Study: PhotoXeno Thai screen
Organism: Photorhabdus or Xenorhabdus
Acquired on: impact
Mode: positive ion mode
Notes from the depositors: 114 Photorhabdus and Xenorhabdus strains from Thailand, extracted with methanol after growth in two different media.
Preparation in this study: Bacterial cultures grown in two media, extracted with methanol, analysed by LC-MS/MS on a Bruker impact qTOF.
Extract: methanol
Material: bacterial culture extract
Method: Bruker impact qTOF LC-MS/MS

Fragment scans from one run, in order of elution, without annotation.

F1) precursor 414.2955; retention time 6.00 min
100.1109 <425>; 114.0904 <574>; 118.0677 <1000>; 128.1057 <79>; 129.1016 <187>; 142.0857 <910>; 143.0887 <85>; 156.1016 <117>; 185.1651 <143>; 213.1597 <162>; 217.1367 <372>; 227.1759 <94>; 244.2132 <135>; 245.1323 <179>; 255.1696 <162>; 326.2433 <141>; 340.2603 <94>; 357.2971 <185>; 358.2158 <397>; 359.2194 <74>; 412.6560 <210>; 414.2985 <224>

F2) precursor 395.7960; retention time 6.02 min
100.1109 <179>; 112.0859 <175>; 114.0904 <557>; 142.0857 <1000>; 143.0889 <72>; 156.1014 <87>; 185.1647 <225>; 196.1331 <100>; 213.1597 <291>; 220.1674 <129>; 227.1756 <188>; 239.1865 <95>; 244.2131 <79>; 255.1703 <160>; 276.7098 <150>; 283.7177 <67>; 292.2365 <66>; 326.2437 <664>; 327.2468 <117>; 340.2596 <343>; 340.7612 <62>; 357.2971 <121>

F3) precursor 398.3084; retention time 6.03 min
100.1109 <323>; 112.0859 <197>; 114.0905 <599>; 128.1062 <102>; 142.0857 <1000>; 143.0892 <82>; 156.1014 <132>; 185.1647 <237>; 196.1332 <104>; 213.1598 <285>; 220.1674 <116>; 227.1755 <207>; 239.1864 <87>; 244.2128 <78>; 255.1702 <149>; 276.7099 <149>; 326.2438 <599>; 327.2468 <102>; 340.2595 <340>; 354.2746 <79>; 357.2967 <116>; 398.3127 <79>

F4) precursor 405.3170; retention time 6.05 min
100.1110 <1000>; 112.0859 <89>; 114.0905 <455>; 128.1064 <237>; 142.0857 <660>; 156.1016 <303>; 185.1648 <200>; 199.1805 <84>; 210.1488 <64>; 213.1597 <232>; 227.1758 <189>; 244.2133 <98>; 255.1705 <94>; 269.1864 <77>; 290.7252 <82>; 326.2440 <216>; 340.2596 <316>; 347.2675 <64>; 354.2753 <77>; 357.2973 <91>; 371.3124 <77>; 405.3203 <122>

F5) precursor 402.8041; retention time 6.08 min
100.1109 <1000>; 101.1142 <67>; 114.0904 <566>; 128.1063 <288>; 142.0857 <861>; 143.0891 <67>; 156.1015 <382>; 185.1648 <306>; 199.1806 <63>; 213.1596 <367>; 227.1760 <154>; 244.2135 <153>; 255.1703 <116>; 269.1861 <104>; 299.2444 <113>; 326.2437 <458>; 327.2468 <81>; 340.2593 <440>; 341.2623 <83>; 354.2750 <90>; 357.2972 <115>; 371.3128 <116>

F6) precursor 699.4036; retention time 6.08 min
129.1014 <132>; 131.0698 <96>; 133.0851 <1000>; 159.0910 <327>; 160.0956 <107>; 177.1128 <314>; 214.0975 <105>; 217.1182 <100>; 221.1385 <128>; 283.1749 <100>; 284.7754 <104>; 309.1899 <105>; 327.2047 <86>; 369.8026 <252>; 373.1661 <218>; 374.1703 <86>; 407.9710 <111>; 408.3144 <100>; 453.3386 <87>; 481.2641 <95>; 488.2314 <111>; 569.9126 <131>

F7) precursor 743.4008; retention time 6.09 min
100.1107 <144>; 131.0707 <53>; 133.0856 <1000>; 134.0884 <52>; 175.0970 <84>; 177.1120 <352>; 221.1387 <81>; 239.1491 <61>; 283.1754 <70>; 287.1487 <54>; 327.2020 <65>; 331.1754 <53>; 354.2746 <202>; 355.2776 <78>; 369.8016 <280>; 370.3042 <160>; 385.3282 <57>; 481.3754 <52>; 738.5940 <412>; 739.5972 <586>; 740.5992 <211>; 743.4052 <336>

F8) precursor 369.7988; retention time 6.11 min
100.1109 <1000>; 101.1142 <61>; 114.0911 <40>; 128.1062 <690>; 129.1094 <53>; 141.1129 <66>; 156.1013 <627>; 157.1048 <52>; 199.1802 <192>; 224.1645 <42>; 227.1752 <120>; 241.1932 <111>; 256.7177 <41>; 258.2286 <273>; 259.2316 <35>; 283.2017 <58>; 354.2749 <208>; 355.2780 <42>; 368.2910 <79>; 369.8018 <174>

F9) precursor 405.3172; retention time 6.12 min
100.1109 <1000>; 114.0905 <583>; 128.1063 <340>; 142.0856 <904>; 143.0888 <67>; 156.1014 <458>; 185.1648 <356>; 199.1802 <68>; 213.1597 <431>; 227.1760 <167>; 244.2132 <155>; 255.1702 <104>; 269.1861 <130>; 299.2442 <150>; 326.2437 <594>; 327.2470 <109>; 340.2592 <444>; 341.2623 <77>; 354.2753 <134>; 357.2970 <110>; 371.3127 <160>; 405.3203 <234>

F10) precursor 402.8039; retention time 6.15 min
100.1109 <1000>; 112.0860 <125>; 114.0904 <591>; 128.1063 <345>; 142.0857 <935>; 143.0890 <79>; 156.1014 <472>; 185.1648 <348>; 210.1487 <79>; 213.1596 <403>; 227.1757 <203>; 244.2132 <149>; 255.1703 <101>; 269.1860 <132>; 299.2440 <160>; 326.2435 <608>; 327.2470 <112>; 340.2593 <421>; 347.2672 <93>; 354.2752 <155>; 357.2968 <99>; 371.3128 <135>

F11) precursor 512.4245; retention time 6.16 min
95.0476 <78>; 99.0426 <81>; 100.1111 <452>; 111.0427 <81>; 113.0587 <97>; 128.1067 <243>; 129.1025 <156>; 131.0694 <73>; 133.0855 <1000>; 134.0896 <76>; 137.0585 <67>; 139.0861 <140>; 155.0678 <59>; 156.1020 <202>; 177.1125 <237>; 237.1603 <129>; 257.1977 <74>; 258.2277 <69>; 369.8016 <256>; 370.3015 <109>; 385.3275 <107>; 512.4296 <108>

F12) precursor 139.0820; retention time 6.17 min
95.0676 <56>; 96.0426 <294>; 98.0600 <52>; 104.0488 <35>; 110.0592 <1000>; 111.0632 <56>; 111.0902 <308>; 112.0746 <65>; 114.0533 <42>; 120.0241 <31>; 121.0750 <99>

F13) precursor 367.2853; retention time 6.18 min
100.1109 <1000>; 101.1142 <65>; 114.0907 <36>; 128.1062 <388>; 141.1129 <40>; 156.1013 <361>; 199.1802 <104>; 227.1752 <90>; 241.1939 <54>; 258.2286 <163>; 283.2015 <30>; 354.2748 <125>

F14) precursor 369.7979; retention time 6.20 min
100.1108 <1000>; 101.1141 <66>; 114.0908 <36>; 128.1062 <374>; 141.1127 <39>; 156.1013 <354>; 199.1803 <102>; 227.1751 <95>; 241.1935 <54>; 258.2286 <165>; 354.2748 <134>; 368.2901 <41>; 369.8015 <122>

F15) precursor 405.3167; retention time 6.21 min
100.1109 <296>; 114.0904 <667>; 128.1062 <223>; 141.1127 <65>; 142.0856 <1000>; 143.0888 <83>; 156.1013 <292>; 185.1647 <242>; 199.1804 <176>; 213.1596 <294>; 227.1757 <228>; 244.2131 <162>; 255.1701 <171>; 269.1856 <74>; 299.2445 <88>; 326.2438 <509>; 327.2467 <88>; 340.2593 <447>; 341.2628 <79>; 354.2750 <84>; 357.2969 <248>; 405.3210 <187>

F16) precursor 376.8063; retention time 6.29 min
100.1109 <1000>; 101.1142 <63>; 128.1063 <233>; 156.1014 <213>; 213.1959 <53>; 241.1918 <73>; 258.2287 <84>; 368.2905 <79>; 376.8095 <75>

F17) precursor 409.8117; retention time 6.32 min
100.1109 <1000>; 101.1143 <65>; 114.0904 <276>; 128.1063 <439>; 142.0856 <396>; 156.1014 <577>; 157.1049 <51>; 185.1647 <225>; 199.1804 <66>; 210.1487 <51>; 213.1596 <266>; 227.1757 <113>; 244.2130 <125>; 269.1861 <105>; 306.2523 <106>; 326.2435 <283>; 327.2470 <54>; 340.2593 <384>; 341.2628 <73>; 354.2751 <107>; 357.2971 <74>; 371.3126 <136>

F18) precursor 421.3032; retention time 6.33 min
100.1110 <319>; 114.0906 <502>; 118.0676 <1000>; 119.0706 <84>; 128.1058 <88>; 129.1015 <114>; 142.0857 <751>; 143.0884 <86>; 149.0229 <83>; 156.1013 <157>; 217.1370 <347>; 231.1525 <176>; 244.2128 <76>; 245.1319 <195>; 255.1700 <87>; 259.1473 <87>; 340.2597 <80>; 354.2751 <83>; 358.2160 <337>; 371.3121 <107>; 372.2311 <182>; 421.3060 <294>

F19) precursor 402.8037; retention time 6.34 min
100.1110 <330>; 114.0904 <601>; 128.1065 <140>; 129.1013 <82>; 142.0856 <1000>; 156.1014 <223>; 171.1492 <67>; 185.1646 <280>; 199.1443 <62>; 213.1598 <297>; 227.1756 <195>; 255.1701 <80>; 258.2286 <112>; 269.1864 <109>; 283.7187 <71>; 299.2437 <103>; 312.2275 <89>; 326.2440 <620>; 327.2469 <111>; 340.2590 <211>; 354.2743 <83>; 371.3126 <170>

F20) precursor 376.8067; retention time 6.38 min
100.1109 <1000>; 101.1142 <63>; 128.1062 <216>; 156.1014 <206>; 213.1959 <60>; 241.1917 <81>; 258.2286 <81>; 368.2906 <94>; 376.8096 <95>

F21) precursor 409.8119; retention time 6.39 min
100.1109 <1000>; 112.0861 <77>; 114.0904 <500>; 128.1063 <408>; 142.0857 <744>; 156.1014 <564>; 185.1646 <204>; 199.1803 <198>; 210.1486 <70>; 213.1596 <234>; 227.1755 <282>; 241.1915 <66>; 244.2132 <89>; 258.2286 <67>; 269.1859 <122>; 299.2443 <67>; 306.2523 <71>; 326.2438 <325>; 340.2593 <494>; 341.2626 <95>; 354.2750 <291>; 371.3128 <135>

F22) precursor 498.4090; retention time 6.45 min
100.1106 <294>; 102.0667 <409>; 104.0520 <62>; 114.0900 <97>; 124.0795 <370>; 128.1067 <258>; 129.1015 <492>; 133.0854 <1000>; 142.0855 <174>; 144.0765 <343>; 146.0939 <162>; 155.0987 <111>; 156.1017 <269>; 166.0909 <171>; 168.1065 <135>; 177.1122 <355>; 188.1038 <86>; 210.1158 <66>; 221.1387 <94>; 326.2459 <70>; 481.2646 <61>; 498.4145 <90>

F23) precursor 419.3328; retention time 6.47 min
100.1109 <1000>; 101.1142 <64>; 114.0905 <59>; 128.1062 <310>; 142.0858 <89>; 156.1014 <395>; 157.1050 <35>; 185.1647 <91>; 199.1804 <67>; 213.1596 <93>; 227.1757 <99>; 244.2130 <66>; 269.1861 <57>; 283.2016 <30>; 313.2599 <45>; 340.2593 <265>; 341.2627 <51>; 354.2752 <116>; 371.3127 <102>; 419.3363 <145>

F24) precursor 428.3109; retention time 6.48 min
100.1109 <548>; 114.0906 <395>; 118.0677 <1000>; 128.1063 <343>; 142.0858 <648>; 156.1014 <493>; 199.1802 <72>; 213.1597 <90>; 217.1369 <277>; 227.1760 <92>; 231.1525 <161>; 244.2126 <73>; 245.1319 <150>; 258.2284 <81>; 259.1480 <89>; 269.1861 <118>; 340.2601 <99>; 358.2159 <253>; 371.3131 <104>; 372.2309 <270>; 386.2479 <87>; 428.3144 <374>

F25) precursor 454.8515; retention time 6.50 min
100.1110 <350>; 112.0862 <74>; 114.0906 <383>; 128.1063 <87>; 142.0858 <759>; 156.1017 <138>; 185.1646 <229>; 196.1328 <91>; 213.1598 <382>; 227.1754 <158>; 255.1703 <157>; 312.2278 <106>; 326.2437 <1000>; 327.2469 <206>; 340.2594 <479>; 341.2625 <89>; 348.7777 <74>; 354.2748 <92>; 396.8016 <96>; 439.3271 <83>; 453.3429 <102>; 454.8553 <93>

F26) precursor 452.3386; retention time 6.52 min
100.1110 <183>; 114.0903 <225>; 128.1063 <40>; 142.0857 <432>; 156.1019 <72>; 185.1648 <192>; 186.1687 <67>; 196.1330 <43>; 213.1597 <326>; 214.1631 <134>; 227.1754 <109>; 235.1802 <92>; 236.1840 <105>; 255.1708 <77>; 276.7103 <42>; 312.2274 <63>; 326.2440 <958>; 327.2469 <1000>; 328.2495 <185>; 340.2596 <239>; 354.2740 <49>; 396.8026 <46>

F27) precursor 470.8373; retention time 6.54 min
100.1114 <419>; 114.0907 <491>; 118.0680 <627>; 128.1063 <153>; 129.1017 <203>; 142.0856 <909>; 156.1006 <208>; 159.0916 <179>; 174.0570 <136>; 213.1597 <325>; 217.1373 <451>; 227.1752 <209>; 259.2025 <172>; 326.2434 <1000>; 327.2455 <135>; 340.2595 <322>; 358.2151 <722>; 359.2186 <163>; 372.2316 <174>; 412.7881 <148>; 469.3148 <662>; 470.8409 <226>

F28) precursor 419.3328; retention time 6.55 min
100.1109 <1000>; 101.1143 <64>; 114.0904 <146>; 128.1063 <266>; 142.0857 <228>; 156.1014 <366>; 185.1648 <78>; 199.1805 <116>; 213.1595 <80>; 227.1754 <133>; 241.1915 <48>; 269.1861 <61>; 306.2523 <45>; 313.2598 <38>; 340.2593 <296>; 341.2627 <56>; 354.2750 <202>; 355.2783 <41>; 368.2907 <46>; 371.3129 <60>; 385.3282 <53>; 419.3361 <152>

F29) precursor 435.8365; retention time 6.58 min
100.1109 <1000>; 101.1138 <91>; 114.0908 <91>; 118.0676 <572>; 128.1062 <390>; 129.1018 <176>; 142.0853 <148>; 156.1014 <556>; 199.1804 <89>; 217.1363 <175>; 227.1754 <104>; 231.1522 <80>; 245.1313 <92>; 259.1483 <74>; 320.1237 <75>; 340.2584 <78>; 354.2755 <90>; 371.3126 <135>; 372.2310 <261>; 386.2464 <80>; 426.8358 <77>; 435.8392 <479>

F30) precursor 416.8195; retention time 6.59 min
100.1109 <1000>; 101.1143 <65>; 114.0905 <219>; 128.1063 <456>; 142.0857 <313>; 156.1015 <601>; 185.1648 <87>; 199.1805 <198>; 213.1597 <92>; 227.1755 <224>; 241.1918 <55>; 244.2131 <63>; 258.2289 <55>; 269.1860 <88>; 283.2018 <60>; 306.2524 <72>; 340.2594 <472>; 341.2625 <86>; 354.2751 <189>; 368.2912 <74>; 371.3130 <106>; 385.3281 <61>

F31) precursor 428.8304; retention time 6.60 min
100.1110 <1000>; 101.1142 <64>; 114.0906 <82>; 118.0677 <143>; 128.1064 <228>; 129.1022 <82>; 142.0858 <120>; 156.1015 <293>; 188.0703 <37>; 199.1804 <84>; 217.1367 <37>; 227.1757 <92>; 231.1525 <46>; 244.2132 <37>; 269.1857 <37>; 275.2084 <40>; 354.2750 <168>; 358.2162 <49>; 371.3128 <81>; 372.2319 <45>; 426.3443 <84>; 428.8330 <211>

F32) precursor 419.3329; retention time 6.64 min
100.1109 <1000>; 114.0905 <309>; 128.1063 <627>; 142.0856 <461>; 156.1015 <894>; 185.1647 <281>; 199.1804 <171>; 213.1597 <331>; 227.1753 <203>; 258.2289 <160>; 269.1861 <89>; 283.2015 <138>; 313.2600 <135>; 326.2436 <517>; 327.2469 <93>; 340.2592 <542>; 341.2625 <104>; 354.2750 <169>; 368.2904 <89>; 371.3127 <99>; 385.3282 <192>; 419.3360 <343>

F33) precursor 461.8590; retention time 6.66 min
100.1110 <589>; 112.0860 <73>; 114.0905 <398>; 128.1064 <111>; 142.0858 <814>; 143.0888 <73>; 156.1015 <201>; 185.1649 <261>; 213.1598 <415>; 227.1756 <223>; 255.1701 <144>; 269.1864 <119>; 283.7182 <86>; 326.2437 <1000>; 327.2470 <154>; 340.2595 <695>; 341.2629 <125>; 354.2754 <166>; 355.7872 <117>; 403.8094 <91>; 453.3440 <70>; 461.8617 <119>

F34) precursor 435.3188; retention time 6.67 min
100.1109 <892>; 102.0664 <149>; 114.0906 <315>; 118.0676 <1000>; 124.0796 <112>; 128.1062 <507>; 129.1023 <133>; 133.0854 <242>; 142.0857 <492>; 156.1013 <767>; 185.1645 <81>; 199.1802 <86>; 217.1367 <144>; 227.1761 <116>; 231.1526 <256>; 245.1327 <89>; 259.1477 <132>; 358.2166 <100>; 372.2315 <362>; 385.3279 <113>; 386.2474 <107>; 435.3232 <434>

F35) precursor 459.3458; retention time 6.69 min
100.1110 <507>; 112.0862 <72>; 114.0905 <381>; 128.1063 <84>; 142.0859 <788>; 156.1014 <191>; 185.1648 <251>; 210.1487 <75>; 213.1598 <369>; 227.1758 <211>; 255.1702 <133>; 269.1861 <100>; 283.7179 <92>; 326.2438 <1000>; 327.2475 <186>; 340.2595 <681>; 341.2629 <107>; 354.2753 <155>; 355.7858 <97>; 403.8094 <99>; 439.3270 <67>; 453.3434 <78>

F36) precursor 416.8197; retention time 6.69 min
100.1110 <1000>; 114.0905 <579>; 128.1063 <549>; 141.1131 <85>; 142.0857 <835>; 156.1015 <805>; 185.1648 <120>; 199.1803 <442>; 213.1599 <135>; 227.1754 <489>; 241.1923 <93>; 258.2289 <193>; 269.1861 <124>; 283.2015 <121>; 306.2522 <155>; 326.2437 <202>; 340.2594 <847>; 341.2627 <161>; 354.2751 <429>; 368.2909 <85>; 371.3129 <105>; 385.3285 <220>

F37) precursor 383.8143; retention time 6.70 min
100.1110 <1000>; 101.1141 <56>; 128.1064 <764>; 129.1077 <56>; 156.1015 <729>; 157.1053 <62>; 258.2285 <43>; 283.2018 <96>; 320.2689 <53>; 382.3062 <37>; 383.8181 <38>

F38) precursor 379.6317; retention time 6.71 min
100.1110 <1000>; 101.1139 <50>; 128.1064 <503>; 129.1027 <80>; 156.1014 <781>; 157.1046 <43>; 258.2282 <44>; 283.2019 <84>; 320.2681 <164>; 320.7702 <45>; 373.9628 <50>; 376.8087 <32>

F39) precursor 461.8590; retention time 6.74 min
100.1110 <555>; 114.0905 <366>; 128.1061 <99>; 133.0854 <75>; 142.0857 <715>; 143.0891 <62>; 156.1014 <179>; 185.1646 <252>; 199.1803 <84>; 213.1597 <352>; 227.1751 <226>; 255.1703 <127>; 269.1859 <74>; 312.2278 <80>; 326.2439 <1000>; 327.2471 <167>; 340.2592 <603>; 341.2623 <119>; 354.2746 <160>; 355.7862 <79>; 453.3427 <76>; 461.8631 <104>

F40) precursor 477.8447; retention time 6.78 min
100.1107 <700>; 102.0663 <706>; 114.0905 <456>; 118.0677 <737>; 124.0795 <653>; 133.0851 <1000>; 142.0857 <723>; 144.0752 <158>; 146.0938 <265>; 155.0986 <259>; 156.1010 <209>; 177.1123 <379>; 213.1596 <210>; 217.1367 <424>; 227.1746 <148>; 245.1316 <285>; 326.2444 <466>; 340.2599 <278>; 354.2751 <155>; 358.2150 <841>; 372.2313 <257>; 477.8488 <286>

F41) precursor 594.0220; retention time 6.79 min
102.0662 <411>; 124.0789 <386>; 133.0856 <1000>; 146.0927 <382>; 155.0981 <310>; 159.0922 <629>; 166.0886 <219>; 168.1068 <236>; 177.1129 <880>; 199.1240 <237>; 221.1388 <324>; 243.1495 <183>; 340.2581 <285>; 388.1642 <437>; 426.3391 <317>; 426.8487 <219>; 448.8509 <312>; 449.3467 <284>; 561.9389 <230>; 590.9302 <393>; 591.4351 <182>; 591.9318 <221>

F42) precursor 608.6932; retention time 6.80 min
102.0667 <134>; 124.0801 <171>; 133.0852 <562>; 146.0930 <95>; 155.0988 <224>; 177.1120 <371>; 199.1249 <132>; 221.1393 <148>; 233.1327 <61>; 243.1521 <94>; 261.1272 <255>; 265.1638 <77>; 326.2440 <75>; 340.2584 <105>; 354.2764 <97>; 374.2112 <1000>; 375.2138 <229>; 448.8524 <94>; 467.3584 <62>; 487.2939 <630>; 488.2980 <210>; 561.9396 <63>

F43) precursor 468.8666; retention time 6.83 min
100.1109 <1000>; 114.0903 <308>; 128.1062 <216>; 142.0856 <660>; 156.1014 <401>; 185.1647 <227>; 199.1802 <97>; 210.1489 <79>; 213.1596 <330>; 227.1755 <224>; 255.1699 <66>; 269.1862 <146>; 326.2435 <657>; 327.2465 <108>; 340.2591 <876>; 341.2628 <160>; 354.2747 <292>; 362.7942 <118>; 410.8170 <71>; 453.3435 <71>; 467.3592 <70>; 468.8701 <156>

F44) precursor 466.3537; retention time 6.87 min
100.1109 <1000>; 101.1140 <72>; 114.0904 <413>; 128.1062 <175>; 142.0857 <855>; 143.0885 <75>; 156.1014 <370>; 185.1647 <268>; 199.1805 <131>; 210.1486 <100>; 213.1597 <383>; 227.1752 <268>; 255.1697 <105>; 269.1857 <164>; 326.2437 <861>; 327.2469 <144>; 340.2592 <995>; 341.2625 <215>; 347.2677 <96>; 354.2750 <300>; 362.7947 <115>; 453.3428 <81>

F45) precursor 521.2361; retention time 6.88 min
102.0665 <138>; 114.0539 <31>; 116.0695 <156>; 124.0799 <142>; 129.1016 <38>; 132.0801 <34>; 133.0853 <269>; 144.0764 <116>; 146.0931 <51>; 159.0918 <1000>; 160.0944 <115>; 166.0898 <78>; 177.1118 <106>; 187.0866 <97>; 192.1017 <45>; 202.0864 <57>; 251.1216 <50>; 285.1234 <135>; 302.1506 <67>; 388.1669 <55>

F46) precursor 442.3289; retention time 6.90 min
100.1110 <1000>; 101.1137 <71>; 114.0906 <157>; 118.0677 <637>; 128.1061 <544>; 129.1023 <169>; 142.0856 <200>; 156.1012 <825>; 157.1047 <81>; 199.1794 <146>; 217.1367 <139>; 224.1633 <70>; 227.1756 <103>; 231.1520 <202>; 245.1329 <76>; 258.2289 <116>; 259.1467 <152>; 283.2017 <133>; 372.2312 <357>; 385.3284 <193>; 386.2473 <182>; 442.3325 <421>

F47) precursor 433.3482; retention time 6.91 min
100.1109 <1000>; 101.1141 <63>; 128.1062 <200>; 156.1013 <287>; 199.1803 <77>; 227.1752 <96>; 258.2283 <33>; 283.2017 <50>; 320.2679 <43>; 354.2747 <199>; 355.2782 <41>; 368.2909 <46>; 385.3281 <52>; 433.3515 <136>

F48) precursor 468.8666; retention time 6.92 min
100.1109 <978>; 101.1140 <72>; 114.0905 <411>; 128.1063 <153>; 142.0856 <833>; 143.0890 <70>; 156.1015 <296>; 185.1647 <253>; 199.1803 <119>; 210.1490 <74>; 213.1597 <373>; 227.1754 <263>; 255.1707 <121>; 269.1860 <133>; 326.2436 <920>; 327.2468 <166>; 340.2593 <1000>; 341.2627 <181>; 354.2747 <251>; 362.7936 <131>; 467.3583 <71>; 468.8707 <184>

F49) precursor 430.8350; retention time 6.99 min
100.1109 <1000>; 101.1141 <67>; 114.0905 <33>; 128.1062 <344>; 142.0857 <35>; 156.1014 <431>; 157.1050 <45>; 199.1805 <131>; 213.1961 <33>; 224.1646 <36>; 227.1755 <115>; 241.1918 <51>; 258.2288 <65>; 283.2015 <79>; 320.2675 <47>; 354.2748 <275>; 355.2781 <55>; 368.2906 <71>; 382.3063 <31>; 385.3283 <99>

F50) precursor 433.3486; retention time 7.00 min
100.1109 <1000>; 101.1142 <66>; 128.1062 <382>; 129.1090 <31>; 156.1014 <521>; 157.1049 <48>; 199.1803 <174>; 213.1958 <31>; 224.1642 <40>; 227.1753 <152>; 241.1920 <60>; 258.2285 <76>; 283.2016 <97>; 320.2679 <78>; 354.2749 <428>; 355.2783 <84>; 368.2906 <61>; 382.3065 <41>; 385.3283 <114>; 433.3517 <165>

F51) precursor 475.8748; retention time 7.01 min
100.1109 <1000>; 101.1141 <63>; 114.0904 <148>; 128.1063 <193>; 142.0858 <317>; 156.1015 <343>; 185.1649 <120>; 199.1805 <108>; 210.1487 <59>; 213.1597 <159>; 227.1755 <195>; 241.1914 <57>; 269.1859 <93>; 283.2019 <62>; 326.2437 <168>; 340.2593 <760>; 341.2625 <141>; 354.2753 <360>; 355.2782 <62>; 368.2909 <88>; 369.8017 <61>; 475.8779 <129>

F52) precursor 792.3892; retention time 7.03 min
130.0646 <242>; 144.0659 <74>; 159.0916 <334>; 187.0863 <53>; 253.0972 <83>; 260.1392 <48>; 263.1424 <60>; 270.1238 <149>; 284.1250 <57>; 296.1241 <203>; 312.1345 <200>; 330.1448 <95>; 387.1663 <60>; 413.1817 <1000>; 414.1850 <211>; 431.1920 <292>; 432.1955 <66>; 512.2499 <687>; 513.2525 <182>; 530.2603 <209>; 531.2633 <70>; 643.3427 <57>

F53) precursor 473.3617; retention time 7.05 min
100.1109 <1000>; 101.1141 <63>; 114.0904 <224>; 128.1062 <179>; 133.0853 <63>; 142.0857 <429>; 156.1013 <342>; 185.1644 <152>; 199.1803 <122>; 213.1595 <198>; 227.1751 <194>; 241.1908 <61>; 269.1857 <111>; 283.2013 <65>; 326.2435 <314>; 327.2473 <61>; 340.2592 <832>; 341.2623 <148>; 354.2749 <365>; 355.2782 <59>; 368.2905 <71>; 369.8022 <80>

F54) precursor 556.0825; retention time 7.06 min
100.1101 <78>; 102.0664 <397>; 117.0891 <72>; 124.0801 <487>; 131.0696 <84>; 133.0853 <1000>; 144.0759 <126>; 146.0933 <449>; 155.0988 <320>; 168.1066 <171>; 177.1120 <675>; 188.1008 <120>; 199.1251 <213>; 210.1163 <74>; 221.1378 <374>; 232.1283 <74>; 243.1506 <88>; 265.1645 <158>; 340.2596 <312>; 433.3557 <82>; 435.8243 <109>; 438.2997 <89>

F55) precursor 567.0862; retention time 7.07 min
102.0668 <301>; 103.0378 <48>; 111.0721 <61>; 124.0796 <561>; 131.0704 <49>; 133.0853 <1000>; 134.0884 <52>; 146.0933 <282>; 155.0988 <311>; 166.0903 <127>; 168.1069 <166>; 177.1121 <615>; 178.1173 <47>; 188.1023 <103>; 190.1201 <94>; 199.1244 <213>; 212.1319 <48>; 221.1378 <333>; 243.1511 <137>; 265.1647 <151>; 330.1856 <52>; 433.3526 <47>

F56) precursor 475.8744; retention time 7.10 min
100.1109 <1000>; 101.1143 <52>; 114.0904 <211>; 128.1063 <157>; 142.0856 <433>; 156.1014 <292>; 185.1647 <135>; 199.1801 <125>; 213.1596 <181>; 227.1754 <177>; 241.1909 <75>; 269.1860 <102>; 326.2438 <299>; 327.2469 <51>; 340.2592 <871>; 341.2622 <169>; 354.2752 <371>; 355.2780 <67>; 362.7934 <63>; 368.2900 <60>; 369.8023 <84>; 475.8780 <144>

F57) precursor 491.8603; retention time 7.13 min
100.1109 <1000>; 102.0663 <333>; 114.0901 <251>; 118.0675 <401>; 120.0799 <392>; 124.0799 <375>; 128.1065 <178>; 133.0853 <598>; 142.0856 <533>; 156.1016 <394>; 177.1122 <263>; 185.1644 <401>; 213.1595 <459>; 217.1366 <208>; 245.1306 <154>; 279.1704 <735>; 340.2597 <400>; 354.2752 <230>; 358.2161 <293>; 372.2319 <498>; 386.2470 <143>; 491.8640 <289>

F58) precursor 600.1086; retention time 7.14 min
213.1599 <31>; 326.2435 <1000>; 327.2469 <160>; 439.3275 <278>; 440.3307 <72>

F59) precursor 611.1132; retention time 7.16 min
102.0660 <328>; 117.0928 <105>; 124.0799 <387>; 131.0692 <96>; 133.0855 <1000>; 144.0761 <92>; 146.0923 <316>; 155.0982 <394>; 168.1072 <129>; 175.0944 <69>; 177.1119 <586>; 190.1187 <76>; 199.1239 <343>; 212.1328 <112>; 221.1378 <420>; 243.1513 <101>; 265.1643 <161>; 326.2431 <107>; 567.9147 <63>; 568.4195 <74>; 574.9459 <209>; 575.4459 <126>

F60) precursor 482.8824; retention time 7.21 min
100.1108 <1000>; 101.1142 <57>; 114.0906 <74>; 128.1065 <202>; 142.0859 <183>; 156.1014 <398>; 185.1643 <80>; 199.1801 <116>; 210.1476 <54>; 213.1597 <99>; 227.1753 <169>; 241.1915 <59>; 269.1862 <60>; 283.2012 <75>; 326.2439 <142>; 340.2596 <454>; 341.2619 <90>; 354.2750 <431>; 355.2775 <79>; 368.2906 <115>; 369.8019 <48>; 482.8858 <112>

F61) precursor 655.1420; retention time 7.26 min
102.0667 <270>; 117.0902 <123>; 124.0791 <237>; 133.0853 <1000>; 144.0764 <104>; 146.0928 <323>; 155.0979 <373>; 159.0921 <380>; 168.1055 <186>; 177.1125 <731>; 188.1039 <122>; 190.1175 <104>; 199.1247 <226>; 210.1167 <112>; 221.1379 <249>; 243.1513 <289>; 265.1662 <167>; 326.2434 <259>; 340.1621 <148>; 373.1657 <156>; 388.1636 <189>; 544.2561 <103>

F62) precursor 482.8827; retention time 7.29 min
100.1110 <1000>; 101.1143 <67>; 114.0906 <112>; 128.1063 <184>; 133.0849 <66>; 142.0858 <238>; 156.1013 <362>; 185.1646 <68>; 199.1804 <139>; 213.1595 <87>; 227.1754 <199>; 241.1912 <57>; 269.1860 <64>; 283.2019 <67>; 326.2440 <77>; 340.2592 <627>; 341.2624 <107>; 354.2751 <462>; 355.2786 <73>; 368.2904 <91>; 369.8020 <91>; 482.8856 <136>

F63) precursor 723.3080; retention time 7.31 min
102.0668 <47>; 124.0797 <50>; 130.0642 <35>; 133.0852 <110>; 159.0917 <1000>; 160.0950 <97>; 177.1117 <46>; 187.0866 <61>; 202.0857 <31>; 214.0975 <35>; 301.1180 <42>; 345.1708 <68>; 373.1656 <85>; 388.1655 <207>; 389.1692 <49>; 406.1762 <76>; 592.2552 <34>
